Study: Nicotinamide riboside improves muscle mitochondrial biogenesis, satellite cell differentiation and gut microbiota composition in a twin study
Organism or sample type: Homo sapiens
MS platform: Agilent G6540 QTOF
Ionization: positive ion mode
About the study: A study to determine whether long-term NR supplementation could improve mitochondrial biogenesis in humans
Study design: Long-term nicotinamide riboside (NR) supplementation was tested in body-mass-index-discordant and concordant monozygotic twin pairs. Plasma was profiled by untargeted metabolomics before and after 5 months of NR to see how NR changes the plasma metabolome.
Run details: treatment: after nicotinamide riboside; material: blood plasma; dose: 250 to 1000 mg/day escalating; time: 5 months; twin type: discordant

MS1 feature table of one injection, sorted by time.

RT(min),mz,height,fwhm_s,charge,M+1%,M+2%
2.18,202.179,4.4e2,6,-,-,-
2.18,288.226,3.9e2,4,-,-,-
2.19,245.187,1.9e3,4,1,20,-
2.19,585.477,6.6e2,14,-,-,-
2.19,931.582,6.2e2,4,-,-,-
2.19,615.487,5.5e2,29,-,-,-
2.19,347.314,4.6e2,12,-,-,-
2.19,162.127,4.1e2,4,-,-,-
2.19,256.175,3.8e2,5,-,-,-
2.19,746.561,3.8e2,10,-,-,-
2.20,359.124,1.1e3,8,-,-,-
2.20,109.076,6.3e2,9,-,-,-
2.20,644.499,6.1e2,7,-,-,-
2.21,498.257,9.7e2,6,-,-,-
2.21,318.182,9.6e2,4,-,-,-
2.21,156.113,6.8e2,3,-,-,-
2.21,557.450,5.5e2,4,-,-,-
2.21,364.141,5.0e2,5,-,-,-
2.21,334.138,3.9e2,15,-,-,-
2.22,199.132,9.2e2,5,-,-,-
2.22,224.074,9.2e2,4,-,-,-
2.22,142.096,4.2e2,12,-,-,-
2.23,440.383,6.4e2,7,-,-,-
2.23,193.142,6.4e2,11,-,-,-
2.23,195.147,5.1e2,13,-,-,-
2.23,398.372,4.5e2,9,-,-,-
2.23,732.556,4.2e2,10,-,-,-
2.24,322.288,6.5e2,5,-,-,-
2.24,159.065,6.1e2,3,-,-,-
2.24,532.442,4.1e2,12,-,-,-
2.25,391.340,6.8e2,13,-,-,-
2.25,257.223,6.1e2,23,-,-,-
2.25,498.397,4.1e2,6,-,-,-
2.26,285.297,6.5e2,16,-,-,-
2.26,490.232,3.9e2,5,-,-,-
2.27,181.133,8.8e2,6,-,-,-
2.27,396.360,5.2e2,7,-,-,-
2.27,251.156,5.2e2,13,-,-,-
2.27,496.242,4.5e2,4,-,-,-
2.28,336.315,1.2e3,20,-,-,-
2.28,227.175,9.4e2,4,-,-,-
2.28,299.139,9.3e2,5,-,-,-
2.28,111.091,4.6e2,15,-,-,-
2.29,90.091,1.3e3,4,-,-,-
2.29,378.324,7.9e2,10,-,-,-
2.29,541.449,6.7e2,32,-,-,-
2.30,601.470,6.7e2,2,-,-,-
2.30,288.229,6.0e2,8,-,-,-
2.31,296.149,7.9e2,3,-,-,-
2.31,672.524,5.1e2,38,-,-,-
2.31,524.371,4.8e2,18,-,-,-
2.31,289.294,3.8e2,10,-,-,-
2.32,466.300,1.6e3,5,-,-,-
2.32,251.151,6.4e2,7,-,-,-
2.32,272.228,4.4e2,3,-,-,-
2.32,198.157,4.4e2,7,-,-,-
2.32,208.168,4.1e2,9,-,-,-
2.33,467.303,8.6e2,4,-,-,-
2.33,116.082,5.7e2,4,-,-,-
2.34,369.348,3.8e2,7,-,-,-
2.35,227.172,1.2e3,3,-,-,-
2.35,484.305,6.6e2,6,-,-,-
2.35,422.346,5.3e2,16,-,-,-
2.36,250.144,1.1e3,4,-,-,-
2.36,199.130,6.6e2,10,-,-,-
2.36,139.049,6.0e2,27,-,-,-
2.36,364.140,5.7e2,6,-,-,-
2.36,382.376,5.0e2,5,-,-,-
2.36,210.159,4.1e2,6,-,-,-
2.37,234.221,6.8e2,17,-,-,-
2.37,142.096,4.7e2,5,-,-,-
2.37,675.676,4.1e2,14,-,-,-
2.38,521.269,9.3e2,6,-,-,-
2.38,242.221,6.3e2,16,-,-,-
2.38,391.287,5.1e2,4,-,-,-
2.38,196.144,4.4e2,5,-,-,-
2.38,214.180,4.4e2,9,-,-,-
2.39,172.097,4.6e2,7,-,-,-
2.39,498.399,4.2e2,7,-,-,-
2.39,155.081,4.1e2,5,-,-,-
2.40,195.185,6.8e2,23,-,-,-
2.40,565.568,6.3e2,18,-,-,-
2.40,156.111,5.5e2,9,-,-,-
2.41,276.196,1.0e3,15,-,-,-
2.41,317.150,8.5e2,6,-,-,-
2.41,322.285,7.4e2,14,-,-,-
2.41,388.258,4.5e2,7,-,-,-
2.41,153.138,4.0e2,3,-,-,-
2.42,226.179,1.1e3,12,-,-,-
2.42,141.101,4.6e2,9,-,-,-
2.42,234.096,4.1e2,8,-,-,-
2.42,195.148,3.8e2,10,-,-,-
2.43,304.131,4.3e2,3,-,-,-
2.43,171.149,4.0e2,9,-,-,-
2.44,523.287,1.1e3,5,1,29,-
2.44,336.315,9.7e2,15,-,-,-
2.44,285.298,8.0e2,14,-,-,-
2.45,333.300,8.7e2,21,-,-,-
2.45,391.283,7.1e2,19,-,-,-
2.45,237.231,5.9e2,11,-,-,-
2.45,256.175,5.0e2,3,-,-,-
2.45,325.202,4.9e2,6,-,-,-
2.45,300.200,4.7e2,11,-,-,-
2.46,162.127,6.6e2,9,-,-,-
2.46,365.344,5.4e2,32,-,-,-
2.46,136.050,4.6e2,9,-,-,-
2.47,146.117,1.6e3,5,-,-,-
2.47,213.139,5.0e2,15,-,-,-
2.47,306.278,4.8e2,9,-,-,-
2.48,326.144,8.3e2,5,-,-,-
2.48,378.324,6.8e2,31,-,-,-
2.48,510.280,5.1e2,4,-,-,-
2.48,743.290,5.1e2,6,-,-,-
2.49,372.277,4.4e2,8,-,-,-
2.49,62.929,4.2e2,6,-,-,-
2.51,158.118,7.5e2,7,-,-,-
2.51,498.402,3.9e2,6,-,-,-
2.52,466.317,2.1e3,5,1,25,-
2.52,158.964,4.8e2,7,-,-,-
2.52,170.129,3.9e2,7,-,-,-
2.53,430.295,1.7e3,4,1,31,-
2.53,510.354,6.6e2,6,-,-,-
2.53,412.286,5.0e2,6,-,-,-
2.53,504.271,4.4e2,5,-,-,-
2.53,115.087,4.3e2,21,-,-,-
2.53,208.134,4.2e2,3,-,-,-
2.53,251.155,4.1e2,9,-,-,-
2.53,746.560,3.9e2,18,-,-,-
2.53,266.172,3.9e2,6,-,-,-
2.53,274.018,3.8e2,6,-,-,-
2.54,208.169,4.0e2,10,-,-,-
2.55,120.103,8.0e2,2,-,-,-
2.56,707.491,8.0e2,76,-,-,-
2.56,172.134,6.3e2,9,-,-,-
2.56,440.382,6.2e2,24,-,-,-
2.56,300.202,4.6e2,10,-,-,-
2.56,277.079,4.6e2,4,-,-,-
2.56,659.512,4.0e2,46,-,-,-
2.57,122.081,1.0e3,28,-,-,-
2.57,628.498,8.7e2,12,-,-,-
2.57,386.124,6.5e2,11,-,-,-
2.57,346.133,5.4e2,9,-,-,-
2.57,89.060,4.7e2,7,-,-,-
2.58,114.127,6.7e2,6,-,-,-
2.58,119.089,6.4e2,6,-,-,-
2.58,210.160,5.8e2,13,-,-,-
2.58,142.096,4.9e2,8,-,-,-
2.59,382.379,9.3e2,9,-,-,-
2.59,279.169,6.3e2,6,-,-,-
2.59,290.287,4.0e2,6,-,-,-
2.60,259.014,1.4e3,6,-,-,-
2.60,190.051,1.3e3,4,-,-,-
2.60,282.280,8.2e2,9,-,-,-
2.60,272.234,6.7e2,8,-,-,-
2.60,330.097,4.5e2,9,-,-,-
2.60,300.039,4.3e2,7,-,-,-
2.60,251.182,3.9e2,9,-,-,-
2.60,786.595,3.8e2,7,-,-,-
2.61,337.143,1.2e3,7,-,-,-
2.61,347.315,5.2e2,20,-,-,-
2.61,180.050,4.1e2,10,-,-,-
2.61,315.087,3.9e2,8,-,-,-
2.61,369.382,3.8e2,3,-,-,-
2.62,566.574,4.1e2,5,-,-,-
2.63,158.068,8.1e2,27,-,-,-
2.63,90.935,5.9e2,7,-,-,-
2.63,266.172,5.5e2,5,-,-,-
2.63,222.113,5.4e2,10,-,-,-
2.63,364.142,5.1e2,13,-,-,-
2.63,313.103,4.2e2,4,-,-,-
2.64,143.118,1.4e3,8,-,-,-
2.64,156.113,6.2e2,10,-,-,-
2.64,710.208,4.9e2,54,-,-,-
2.64,148.112,4.0e2,5,-,-,-
2.65,146.118,1.1e3,9,-,-,-
2.65,203.064,6.8e2,7,-,-,-
2.65,193.143,6.7e2,18,-,-,-
2.65,385.351,5.5e2,23,-,-,-
2.65,212.092,5.0e2,6,-,-,-
2.65,325.201,4.2e2,6,-,-,-
2.65,224.178,4.2e2,5,-,-,-
2.66,231.085,7.4e2,5,-,-,-
2.66,262.254,7.4e2,20,-,-,-
2.66,679.511,6.5e2,7,-,-,-
2.66,484.409,6.4e2,9,-,-,-
2.66,226.130,5.1e2,5,-,-,-
2.66,356.075,4.1e2,4,-,-,-
2.67,209.103,1.2e3,3,-,-,-
2.67,157.133,7.1e2,12,-,-,-
2.67,615.491,5.6e2,10,-,-,-
2.67,601.471,5.5e2,28,-,-,-
2.67,312.159,4.6e2,2,-,-,-
2.67,153.138,4.2e2,25,-,-,-
2.68,136.050,5.6e2,10,-,-,-
2.68,131.162,5.1e2,33,-,-,-
2.69,469.392,8.4e2,40,-,-,-
2.69,195.149,4.4e2,9,-,-,-
2.69,422.347,4.3e2,17,-,-,-
2.69,127.086,3.9e2,4,-,-,-
2.70,299.142,5.0e2,2,-,-,-
2.71,311.314,1.0e3,27,-,-,-
2.71,391.288,6.9e2,5,-,-,-
2.72,336.313,9.7e2,17,-,-,-
2.72,557.445,7.0e2,50,-,-,-
2.72,675.674,5.5e2,6,-,-,-
2.74,227.173,1.1e3,10,-,-,-
2.74,274.016,7.6e2,7,-,-,-
2.74,290.285,5.6e2,15,-,-,-
2.74,184.144,4.5e2,7,-,-,-
2.74,520.342,3.8e2,4,-,-,-
2.74,364.306,3.8e2,5,-,-,-
2.75,319.284,5.6e2,10,-,-,-
2.75,155.118,4.9e2,21,-,-,-
2.75,111.091,4.5e2,15,-,-,-
2.75,176.143,3.7e2,4,-,-,-
2.76,192.102,1.2e3,5,-,-,-
2.76,358.093,7.5e2,31,-,-,-
2.76,391.282,5.4e2,5,-,-,-
2.77,276.196,8.4e2,27,-,-,-
2.77,496.339,6.9e2,26,-,-,-
2.77,172.107,4.2e2,7,-,-,-
2.77,297.143,3.9e2,2,-,-,-
2.78,129.102,9.2e2,4,-,-,-
2.78,226.180,7.7e2,23,-,-,-
2.78,197.128,4.4e2,5,-,-,-
2.79,337.141,6.6e2,15,-,-,-
2.79,223.218,4.0e2,4,-,-,-
2.80,364.195,4.6e2,5,-,-,-
2.81,195.146,5.8e2,4,-,-,-
2.81,144.102,5.5e2,8,-,-,-
2.81,89.060,4.1e2,10,-,-,-
2.82,909.546,2.2e3,5,1,50,23
2.82,158.118,1.6e3,5,-,-,-
2.82,513.419,8.0e2,56,-,-,-
2.82,272.232,4.1e2,6,-,-,-
2.82,932.529,4.0e2,5,1,85,-
2.83,139.123,1.4e3,92,-,-,-
2.83,625.518,7.2e2,8,1,34,-
2.83,322.285,6.7e2,13,-,-,-
2.83,242.223,5.4e2,5,-,-,-
2.83,59.060,4.6e2,7,-,-,-
2.83,351.333,4.0e2,6,-,-,-
2.83,180.049,3.9e2,7,-,-,-
2.84,173.127,6.2e2,7,-,-,-
2.84,887.564,5.4e2,6,1,78,-
2.84,243.208,5.0e2,10,-,-,-
2.84,452.359,4.4e2,6,-,-,-
2.85,378.329,6.8e2,8,-,-,-
2.85,167.074,5.8e2,5,-,-,-
2.85,931.530,5.4e2,6,-,-,-
2.85,365.345,5.3e2,5,-,-,-
2.85,629.541,4.9e2,9,-,-,-
2.85,157.133,4.5e2,12,-,-,-
2.86,114.055,1.2e3,9,-,-,-
2.86,336.316,9.3e2,23,-,-,-
2.86,142.097,6.4e2,13,-,-,-
2.86,210.160,5.3e2,5,-,-,-
2.86,156.113,4.7e2,5,-,-,-
2.86,131.162,4.0e2,4,-,-,-
2.87,158.964,8.0e2,9,-,-,-
2.87,309.297,6.6e2,5,-,-,-
2.87,472.377,4.1e2,11,-,-,-
2.87,92.933,3.8e2,8,-,-,-
2.88,213.196,5.5e2,7,-,-,-
2.88,174.124,4.3e2,19,-,-,-
2.88,256.175,4.2e2,11,-,-,-
2.89,206.190,4.5e2,9,-,-,-
2.90,180.102,7.5e2,6,-,-,-
2.90,242.221,7.2e2,12,-,-,-
2.90,708.497,5.7e2,9,-,-,-
2.90,214.180,4.9e2,9,-,-,-
2.90,172.097,4.3e2,9,-,-,-
2.91,537.535,1.1e3,23,-,-,-
2.91,265.116,3.9e2,4,-,-,-
2.92,166.086,6.6e2,7,-,-,-
2.92,242.223,5.0e2,4,-,-,-
2.92,257.222,5.0e2,22,-,-,-
2.92,147.983,4.7e2,10,-,-,-
2.92,623.506,3.8e2,7,-,-,-
2.93,203.063,7.8e2,7,-,-,-
2.93,237.233,5.6e2,38,-,-,-
2.93,528.434,4.5e2,8,-,-,-
2.93,251.157,3.7e2,7,-,-,-
2.94,599.505,1.5e3,6,-,-,-
2.94,243.206,6.5e2,12,-,-,-
2.94,386.121,4.2e2,12,-,-,-
2.95,145.134,9.0e2,6,-,-,-
2.95,280.238,4.8e2,9,-,-,-
2.96,339.345,1.5e3,28,-,-,-
2.96,881.515,9.4e2,6,1,64,-
2.96,600.505,9.3e2,4,-,-,-
2.96,347.313,4.0e2,12,-,-,-
2.97,170.129,4.5e2,10,-,-,-
2.98,629.547,4.4e2,4,-,-,-
2.98,396.359,4.3e2,6,-,-,-
2.98,256.263,3.8e2,15,-,-,-
3.00,105.041,4.5e2,17,-,-,-
3.01,195.149,7.4e2,8,-,-,-
3.01,282.279,6.7e2,18,-,-,-
3.01,382.376,4.0e2,7,-,-,-
3.01,344.231,3.9e2,9,-,-,-
3.01,300.203,3.8e2,8,-,-,-
3.01,62.928,3.7e2,5,-,-,-
3.02,197.129,8.2e2,8,-,-,-
3.02,319.282,6.7e2,15,-,-,-
3.02,231.170,6.1e2,4,-,-,-
3.02,538.539,5.9e2,18,-,-,-
3.02,111.091,5.4e2,4,-,-,-
3.02,243.137,5.4e2,6,-,-,-
3.02,171.149,4.7e2,15,-,-,-
3.03,644.495,6.6e2,18,-,-,-
3.03,316.321,6.5e2,15,-,-,-
3.03,277.200,4.3e2,9,-,-,-
3.03,131.162,4.1e2,5,-,-,-
3.04,380.337,2.0e3,154,-,-,-
3.04,229.198,6.5e2,7,-,-,-
3.04,181.134,6.4e2,26,-,-,-
3.04,484.407,4.7e2,12,-,-,-
3.06,212.144,1.2e3,49,-,-,-
3.06,409.372,8.2e2,8,-,-,-
3.06,262.253,5.9e2,20,-,-,-
3.06,565.566,5.6e2,46,-,-,-
3.06,213.196,5.4e2,11,-,-,-
3.06,213.141,4.8e2,7,-,-,-
3.06,228.231,3.9e2,5,-,-,-
3.07,150.113,1.7e3,4,-,-,-
3.07,359.125,9.1e2,20,-,-,-
3.07,672.526,3.9e2,24,-,-,-
3.08,337.142,9.2e2,9,-,-,-
3.08,90.935,5.2e2,8,-,-,-
3.08,440.384,4.8e2,29,-,-,-
3.08,222.112,4.4e2,7,-,-,-
3.08,111.055,4.1e2,7,-,-,-
3.08,256.174,3.9e2,12,-,-,-
3.08,107.071,3.8e2,8,-,-,-
3.09,266.223,1.0e3,16,-,-,-
3.09,199.130,6.9e2,16,-,-,-
3.09,257.222,5.8e2,12,-,-,-
3.09,364.307,4.6e2,15,-,-,-
3.09,688.520,4.3e2,39,-,-,-
3.10,615.487,6.6e2,21,-,-,-
3.10,603.533,6.1e2,6,-,-,-
3.10,142.098,5.7e2,5,-,-,-
3.10,358.095,5.4e2,12,-,-,-
3.10,285.299,4.5e2,4,-,-,-
3.10,265.117,4.2e2,8,-,-,-
3.11,425.368,1.0e3,8,-,-,-
3.11,288.228,4.8e2,4,-,-,-
3.11,146.061,4.0e2,4,-,-,-
3.12,272.230,6.3e2,8,-,-,-
3.12,80.948,4.3e2,10,-,-,-
3.12,288.088,3.9e2,4,-,-,-
3.13,428.338,5.5e2,9,-,-,-
3.13,203.067,5.5e2,5,-,-,-
3.13,300.202,4.8e2,5,-,-,-
3.13,213.193,4.0e2,5,-,-,-
3.13,153.138,3.8e2,7,-,-,-
3.14,86.909,1.9e3,4,-,-,-
3.14,125.938,1.4e3,3,-,-,-
3.14,298.113,5.4e2,4,-,-,-
3.14,498.399,4.4e2,15,-,-,-
3.14,243.133,4.3e2,6,-,-,-
3.15,428.383,7.7e2,43,-,-,-
3.15,469.394,7.0e2,9,-,-,-
3.15,289.292,5.1e2,7,-,-,-
3.15,114.091,4.1e2,12,-,-,-
3.16,237.235,5.7e2,7,-,-,-
3.16,250.179,5.1e2,8,-,-,-
3.16,229.201,4.5e2,6,-,-,-
3.16,746.564,4.3e2,2,-,-,-
3.17,170.129,4.2e2,4,-,-,-
3.17,385.353,3.9e2,6,-,-,-
3.17,422.345,3.8e2,6,-,-,-
3.18,132.102,1.9e3,7,-,-,-
3.18,453.397,8.1e2,14,-,-,-
3.18,497.424,7.8e2,9,-,-,-
3.18,157.135,5.0e2,6,-,-,-
3.18,243.207,3.9e2,2,-,-,-
3.19,131.163,4.8e2,10,-,-,-
3.21,227.173,1.3e3,21,-,-,-
3.21,378.322,8.1e2,5,-,-,-
3.21,226.105,7.0e2,4,-,-,-
3.21,168.123,5.2e2,6,-,-,-
3.21,859.528,4.9e2,4,-,-,-
3.22,407.238,1.2e3,2,-,-,-
3.22,60.080,1.1e3,5,-,-,-
3.22,577.520,8.6e2,6,1,46,-
3.22,575.503,7.8e2,4,1,43,-
3.22,199.132,6.7e2,6,-,-,-
3.22,206.190,5.0e2,3,-,-,-
3.22,251.153,4.6e2,4,-,-,-
3.22,528.424,4.0e2,2,-,-,-
3.24,213.196,4.9e2,9,-,-,-
3.25,142.087,1.3e3,4,-,-,-
3.26,230.186,2.0e3,4,-,-,-
3.26,190.912,1.6e3,2,-,-,-
3.26,422.304,1.1e3,4,-,-,-
3.26,575.490,7.0e2,5,-,-,-
3.26,192.104,6.3e2,5,-,-,-
3.26,289.293,4.9e2,5,-,-,-
